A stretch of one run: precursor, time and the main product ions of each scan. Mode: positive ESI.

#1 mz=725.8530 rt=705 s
<peaks>
• 706.818 — 54
• 706.485 — 100
• 706.153 — 82
• 679.464 — 50
• 621.422 — 42
• 563.377 — 37
• 554.376 — 41
• 525.349 — 40
• 496.834 — 43
• 496.331 — 48
• 467.811 — 35
• 467.311 — 74
• 447.295 — 44
• 438.292 — 82
• 409.271 — 65
• 389.252 — 47
• 380.247 — 48
• 117.096 — 39
</peaks>

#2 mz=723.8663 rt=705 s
<peaks>
• 721.831 — 39
• 721.495 — 100
• 721.167 — 88
• 720.832 — 91
• 706.152 — 45
• 679.462 — 47
• 621.417 — 66
• 525.356 — 39
• 496.835 — 43
• 496.333 — 66
• 467.811 — 53
• 467.312 — 70
• 447.294 — 41
• 438.789 — 41
• 438.291 — 66
• 409.271 — 59
• 389.252 — 51
• 380.248 — 49
</peaks>

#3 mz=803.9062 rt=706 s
<peaks>
• 755.202 — 29
• 754.849 — 36
• 741.176 — 52
• 740.843 — 51
• 740.505 — 100
• 740.176 — 51
• 726.512 — 34
• 726.175 — 41
• 725.828 — 30
• 725.494 — 89
• 584.386 — 21
• 555.372 — 29
• 533.355 — 21
• 468.292 — 33
• 438.290 — 22
• 410.268 — 21
• 226.955 — 23
• 175.137 — 29
</peaks>

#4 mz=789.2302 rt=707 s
<peaks>
• 787.528 — 21
• 787.287 — 19
• 786.209 — 15
• 769.547 — 17
• 741.176 — 22
• 740.845 — 90
• 740.515 — 100
• 740.175 — 83
• 726.171 — 36
• 725.834 — 62
• 725.511 — 41
• 562.369 — 19
• 533.347 — 16
• 525.348 — 18
• 504.334 — 17
• 467.309 — 22
• 405.252 — 20
• 165.106 — 17
</peaks>

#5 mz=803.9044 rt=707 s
<peaks>
• 789.200 — 30
• 755.523 — 33
• 755.189 — 29
• 740.842 — 30
• 740.503 — 70
• 740.451 — 25
• 740.176 — 100
• 726.841 — 42
• 726.502 — 62
• 726.168 — 50
• 725.833 — 65
• 725.497 — 67
• 714.994 — 32
• 424.286 — 30
• 226.955 — 35
• 99.084 — 30
</peaks>

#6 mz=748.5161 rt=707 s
<peaks>
• 746.174 — 2
• 745.836 — 6
• 745.505 — 6
• 745.179 — 2
• 744.837 — 2
• 728.737 — 1
• 727.176 — 4
• 726.837 — 14
• 726.504 — 43
• 726.348 — 2
• 726.170 — 68
• 726.000 — 2
• 725.834 — 100
• 725.740 — 2
• 725.642 — 2
• 725.500 — 78
• 725.168 — 2
• 226.955 — 2
</peaks>

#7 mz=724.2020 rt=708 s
<peaks>
• 679.462 — 56
• 621.419 — 55
• 583.394 — 47
• 554.373 — 53
• 525.355 — 59
• 505.334 — 55
• 496.831 — 47
• 496.332 — 86
• 467.814 — 38
• 467.309 — 63
• 447.297 — 73
• 438.289 — 100
• 409.769 — 37
• 409.268 — 93
• 389.258 — 56
• 380.249 — 66
• 371.245 — 40
• 117.096 — 40
</peaks>

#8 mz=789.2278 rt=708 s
<peaks>
• 787.544 — 30
• 741.181 — 26
• 740.833 — 32
• 740.508 — 100
• 740.187 — 38
• 737.510 — 17
• 726.170 — 54
• 725.837 — 68
• 725.496 — 73
• 679.465 — 16
• 591.394 — 16
• 569.390 — 15
• 453.293 — 16
• 447.300 — 15
• 438.292 — 13
• 409.276 — 14
• 380.251 — 17
• 157.128 — 18
</peaks>

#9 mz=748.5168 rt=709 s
<peaks>
• 746.513 — 1
• 746.169 — 2
• 745.841 — 4
• 745.505 — 2
• 729.002 — 2
• 728.740 — 2
• 728.489 — 2
• 727.499 — 2
• 727.166 — 4
• 726.836 — 14
• 726.710 — 2
• 726.599 — 2
• 726.502 — 30
• 726.357 — 1
• 726.167 — 73
• 725.972 — 2
• 725.832 — 100
• 725.498 — 85
</peaks>

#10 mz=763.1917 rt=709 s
<peaks>
• 760.852 — 4
• 760.524 — 9
• 760.193 — 11
• 759.860 — 13
• 759.523 — 9
• 742.203 — 4
• 741.846 — 5
• 741.509 — 12
• 741.178 — 38
• 740.845 — 68
• 740.510 — 100
• 740.399 — 3
• 740.177 — 84
• 737.512 — 3
• 726.174 — 5
• 725.495 — 9
• 706.481 — 4
• 132.107 — 5
</peaks>

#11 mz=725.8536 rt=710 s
<peaks>
• 679.461 — 58
• 621.423 — 66
• 563.377 — 43
• 525.855 — 39
• 525.353 — 71
• 505.338 — 50
• 496.834 — 44
• 496.330 — 82
• 467.814 — 44
• 467.312 — 82
• 447.294 — 82
• 438.292 — 81
• 409.772 — 51
• 409.269 — 100
• 389.253 — 61
• 380.247 — 63
• 117.095 — 50
</peaks>

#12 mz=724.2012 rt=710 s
<peaks>
• 679.461 — 75
• 621.419 — 58
• 563.376 — 45
• 554.370 — 45
• 525.853 — 37
• 525.354 — 97
• 505.336 — 47
• 496.831 — 48
• 496.336 — 90
• 467.814 — 55
• 467.310 — 84
• 447.296 — 77
• 438.792 — 44
• 438.289 — 85
• 409.269 — 100
• 389.255 — 63
• 380.247 — 73
• 117.095 — 38
</peaks>

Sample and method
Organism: Mus musculus
Instrument: impact
Study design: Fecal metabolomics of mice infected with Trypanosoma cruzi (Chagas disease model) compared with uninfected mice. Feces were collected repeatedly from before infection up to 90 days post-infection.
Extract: 50% methanol
Treatment: uninfected control
Material: feces
Health: healthy
Latitude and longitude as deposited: 32.84 N, 117.26 W
Method: LC-MS C18 positive ESI, maXis Impact
Infection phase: post
Time: day 14 post-infection
Tags: Chagas, fecal, Trypanosoma cruzi
Accession: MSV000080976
